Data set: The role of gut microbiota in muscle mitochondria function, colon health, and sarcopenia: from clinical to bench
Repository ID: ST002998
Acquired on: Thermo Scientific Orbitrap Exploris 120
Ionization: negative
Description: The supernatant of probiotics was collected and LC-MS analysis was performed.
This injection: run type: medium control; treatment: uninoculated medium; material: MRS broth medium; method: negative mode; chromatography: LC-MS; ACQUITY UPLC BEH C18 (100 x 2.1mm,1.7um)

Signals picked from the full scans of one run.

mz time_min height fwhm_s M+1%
558.3 3.68 2.7e5 3 -
72.0 3.68 2.7e5 3 -
815.4 3.68 2.6e5 3 38
592.3 3.68 2.6e5 3 -
610.2 3.68 2.5e5 3 -
235.0 3.68 2.5e5 3 -
311.1 3.68 2.5e5 3 -
413.2 3.68 1.8e5 6 -
452.2 3.68 1.8e5 4 -
399.2 3.68 1.7e5 5 -
545.2 3.68 1.6e5 7 -
257.1 3.68 1.3e5 9 -
406.2 3.68 1.3e5 7 -
561.2 3.68 1.1e5 3 -
687.3 3.68 1.0e5 7 -
769.4 3.68 9.2e4 3 -
566.3 3.68 7.5e4 6 -
731.3 3.68 7.2e4 3 -
617.3 3.68 6.9e4 5 -
504.2 3.68 6.5e4 7 -
313.1 3.69 8.1e5 3 -
640.3 3.69 7.6e5 3 27
230.1 3.69 6.1e5 5 -
274.1 3.69 2.7e5 5 -
540.2 3.69 2.4e5 4 -
614.3 3.69 2.0e5 5 -
615.2 3.69 1.8e5 3 26
397.1 3.69 1.4e5 7 -
688.3 3.69 1.0e5 5 -
655.3 3.69 5.4e4 7 -
387.2 3.70 6.6e5 5 26
298.1 3.70 4.8e5 3 -
474.2 3.70 4.8e5 4 -
208.1 3.70 4.2e5 3 -
252.1 3.70 1.4e5 5 -
745.4 3.70 8.6e4 4 -
737.3 3.70 5.5e4 5 -
405.2 3.71 6.5e5 4 -
811.4 3.71 6.4e5 3 38
548.1 3.71 6.1e5 3 -
624.3 3.71 5.5e5 3 31
268.1 3.71 5.3e5 5 30
137.1 3.71 4.0e5 3 -
203.0 3.71 3.3e5 3 -
355.2 3.71 2.0e5 3 -
122.1 3.71 1.7e5 5 -
357.1 3.71 1.5e5 7 -
442.7 3.71 1.3e5 2 -
651.3 3.71 1.2e5 3 -
843.4 3.71 8.6e4 5 -
1086.5 3.71 5.4e4 3 -
483.2 3.72 5.6e5 3 -
405.7 3.72 3.6e5 3 -
659.3 3.72 3.4e5 3 35
139.0 3.72 2.6e5 3 -
169.0 3.72 1.8e5 3 -
642.3 3.72 1.3e5 4 -
108.0 3.72 9.2e4 5 -
828.4 3.72 7.9e4 5 -
416.2 3.72 7.2e4 11 -
704.8 3.72 6.9e4 3 -
705.3 3.72 6.6e4 4 -
611.1 3.73 1.2e6 3 27
278.1 3.73 1.1e6 3 -
568.3 3.73 1.0e6 3 27
489.2 3.73 9.0e5 3 24
272.2 3.73 7.8e5 3 -
721.3 3.73 2.3e5 3 44
822.4 3.73 1.7e5 3 -
182.0 3.73 1.6e5 3 -
585.3 3.73 1.1e5 11 -
822.9 3.73 1.1e5 3 -
634.3 3.73 9.9e4 5 -
695.3 3.73 7.2e4 11 -
633.1 3.73 5.0e4 5 -
386.2 3.74 1.3e6 3 -
598.8 3.74 8.0e5 5 24
517.2 3.74 6.9e5 3 25
448.2 3.74 6.4e5 3 -
599.3 3.74 5.0e5 5 -
426.2 3.74 3.7e5 3 -
636.8 3.74 3.6e5 3 31
637.3 3.74 2.1e5 3 40
620.3 3.74 1.6e5 6 34
795.3 3.74 1.6e5 4 46
443.7 3.74 1.0e5 3 -
1143.5 3.74 1.0e5 3 -
469.2 3.74 5.9e4 5 -
793.4 3.74 5.7e4 6 -
581.3 3.74 5.6e4 3 -
430.2 3.75 4.7e5 7 -
261.1 3.75 4.7e5 3 -
501.3 3.75 3.9e5 3 26
845.4 3.75 2.7e5 3 51
770.4 3.75 2.5e5 4 38
492.2 3.75 2.4e5 3 -
384.7 3.75 1.4e5 3 -
360.7 3.75 9.0e4 3 -
639.3 3.75 6.8e4 4 -
1090.6 3.75 6.5e4 3 -
886.4 3.75 5.7e4 7 -
121.0 3.77 1.4e6 3 -
319.1 3.77 8.3e5 3 -
520.2 3.77 6.3e5 3 -
285.1 3.77 3.0e5 3 -
554.3 3.77 2.8e5 3 -
349.1 3.77 1.7e5 3 -
587.2 3.77 1.3e5 3 -
363.1 3.77 1.1e5 3 -
718.3 3.77 1.1e5 5 -
652.3 3.77 6.9e4 4 -
370.1 3.77 6.3e4 6 -
337.1 3.78 1.5e6 5 24
315.1 3.78 9.2e5 3 -
524.2 3.78 6.6e5 3 26
550.2 3.78 5.6e5 3 -
170.0 3.78 3.4e5 4 -
665.3 3.78 2.4e5 3 29
868.4 3.78 1.8e5 3 -
445.2 3.78 1.8e5 3 -
419.2 3.78 1.7e5 3 -
416.2 3.78 1.6e5 5 -
506.2 3.78 1.6e5 3 -
1005.5 3.78 1.5e5 3 35
865.4 3.78 1.4e5 5 -
665.8 3.78 1.1e5 4 -
699.3 3.78 1.0e5 5 -
673.3 3.78 1.0e5 3 -
237.1 3.78 8.3e4 3 -
610.3 3.78 7.0e4 3 -
546.2 3.78 6.6e4 5 -
96.0 3.78 6.5e4 11 -
293.6 3.78 6.4e4 4 -
565.8 3.78 5.5e4 3 -
374.1 3.79 4.8e5 3 -
543.2 3.79 3.1e5 3 -
499.1 3.79 1.1e5 3 -
763.3 3.79 7.4e4 4 74
736.3 3.79 5.8e4 5 -
159.0 3.80 1.7e6 8 -
326.1 3.80 1.6e6 5 13
356.2 3.80 1.2e6 3 16
367.1 3.80 1.1e6 3 14
299.1 3.80 9.7e5 3 -
305.0 3.80 9.6e5 3 -
420.2 3.80 8.7e5 6 -
171.0 3.80 3.8e5 7 -
573.2 3.80 3.8e5 3 -
236.1 3.80 2.4e5 9 -
398.1 3.80 2.0e5 3 -
450.7 3.80 1.6e5 3 -
507.2 3.80 1.5e5 3 -
633.2 3.80 1.4e5 5 -
1062.5 3.80 1.1e5 3 80
251.1 3.80 9.6e4 5 -
451.2 3.80 9.6e4 5 -
572.2 3.80 7.9e4 6 -
782.3 3.80 6.2e4 5 -
613.3 3.80 5.0e4 4 -
328.1 3.81 8.8e5 3 -
129.0 3.81 6.8e5 5 -
606.8 3.81 5.0e5 4 31
611.3 3.81 2.3e5 7 -
427.2 3.81 1.9e5 7 -
563.2 3.81 1.2e5 5 -
496.2 3.81 1.1e5 3 -
495.7 3.81 8.9e4 4 -
109.0 3.81 6.5e4 13 -
92.0 3.81 5.8e4 8 -
533.2 3.81 4.6e4 7 -
156.0 3.82 1.3e6 3 -
296.1 3.82 1.1e6 3 13
212.1 3.82 4.8e5 6 -
618.3 3.82 3.7e5 3 44
607.3 3.82 3.2e5 7 -
270.1 3.82 2.1e5 4 -
140.0 3.82 1.9e5 3 -
172.1 3.82 1.8e5 8 -
497.2 3.82 1.4e5 7 -
513.3 3.82 1.4e5 5 -
114.0 3.83 9.6e5 4 -
486.2 3.83 7.8e5 3 -
744.3 3.83 5.0e5 4 55
173.1 3.83 4.8e5 5 -
765.4 3.83 3.2e5 4 -
382.2 3.83 2.8e5 3 -
716.3 3.83 2.7e5 4 -
621.8 3.83 2.6e5 7 -
222.1 3.83 2.3e5 3 -
112.0 3.83 2.0e5 4 -
506.2 3.83 1.9e5 4 -
390.2 3.83 1.3e5 5 -
376.1 3.84 1.9e6 3 15
359.2 3.84 1.8e6 3 -
364.1 3.84 1.5e6 3 -
248.1 3.84 1.3e6 3 -
249.1 3.84 9.5e5 3 -
442.2 3.84 7.7e5 3 48
600.3 3.84 6.5e5 4 -
802.3 3.84 6.3e5 3 35
